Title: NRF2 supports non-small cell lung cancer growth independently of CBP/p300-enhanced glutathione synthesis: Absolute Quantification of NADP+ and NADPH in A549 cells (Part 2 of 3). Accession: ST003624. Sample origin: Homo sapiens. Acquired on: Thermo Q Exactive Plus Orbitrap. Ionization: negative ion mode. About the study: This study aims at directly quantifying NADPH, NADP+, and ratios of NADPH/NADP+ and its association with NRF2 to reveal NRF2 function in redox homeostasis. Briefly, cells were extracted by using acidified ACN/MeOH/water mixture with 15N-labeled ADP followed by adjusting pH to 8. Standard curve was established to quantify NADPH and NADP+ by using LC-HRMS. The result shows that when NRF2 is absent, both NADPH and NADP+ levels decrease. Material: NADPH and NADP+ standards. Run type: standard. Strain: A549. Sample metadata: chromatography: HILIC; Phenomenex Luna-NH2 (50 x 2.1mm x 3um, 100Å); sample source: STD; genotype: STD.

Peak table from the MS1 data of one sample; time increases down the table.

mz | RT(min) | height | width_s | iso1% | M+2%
187.061 | 3.12 | 9.6e4 | 8 | - | -
193.054 | 3.12 | 9.5e4 | 7 | - | -
201.077 | 3.12 | 6.1e4 | 7 | - | -
217.072 | 3.12 | 4.2e4 | 8 | - | -
117.020 | 3.12 | 1.2e6 | 2 | - | -
148.033 | 3.12 | 4.4e4 | 8 | - | -
205.072 | 3.13 | 6.8e4 | 6 | - | -
145.051 | 3.13 | 3.9e5 | 8 | 8 | -
89.025 | 3.13 | 1.9e5 | 131 | - | -
189.077 | 3.13 | 6.8e4 | 10 | - | -
94.981 | 3.14 | 1.0e6 | 2 | - | -
147.030 | 3.14 | 5.8e5 | 4 | - | -
117.020 | 3.14 | 1.4e6 | 1 | - | -
173.046 | 3.14 | 1.3e5 | 9 | - | -
191.056 | 3.14 | 1.0e5 | 7 | - | -
211.061 | 3.14 | 4.2e4 | 9 | - | -
229.108 | 3.14 | 3.5e4 | 9 | - | -
172.099 | 3.14 | 3.1e4 | 8 | - | -
227.093 | 3.15 | 6.4e4 | 4 | - | -
217.108 | 3.15 | 3.6e4 | 6 | - | -
189.041 | 3.15 | 3.2e4 | 10 | - | -
216.972 | 3.15 | 2.9e4 | 10 | - | -
156.057 | 3.16 | 1.0e6 | 8 | - | -
141.013 | 3.16 | 3.3e5 | 3 | - | -
172.952 | 3.16 | 7.5e4 | 5 | - | -
427.019 | 3.16 | 5.4e4 | 50 | - | -
199.061 | 3.16 | 5.4e4 | 11 | - | -
157.087 | 3.16 | 3.5e4 | 9 | - | -
213.077 | 3.16 | 3.4e4 | 12 | - | -
173.961 | 3.16 | 3.0e4 | 6 | - | -
241.072 | 3.16 | 2.9e4 | 12 | - | -
125.097 | 3.16 | 2.8e4 | 7 | - | -
223.029 | 3.16 | 2.7e4 | 3 | - | -
96.960 | 3.16 | 9.7e5 | 2 | - | -
131.035 | 3.16 | 7.1e5 | 7 | 7 | -
175.061 | 3.16 | 3.5e5 | 11 | 9 | -
161.046 | 3.16 | 2.8e5 | 8 | - | -
65.015 | 3.16 | 2.5e5 | 2 | - | -
167.002 | 3.16 | 1.8e5 | 8 | - | -
177.040 | 3.16 | 1.4e5 | 9 | - | -
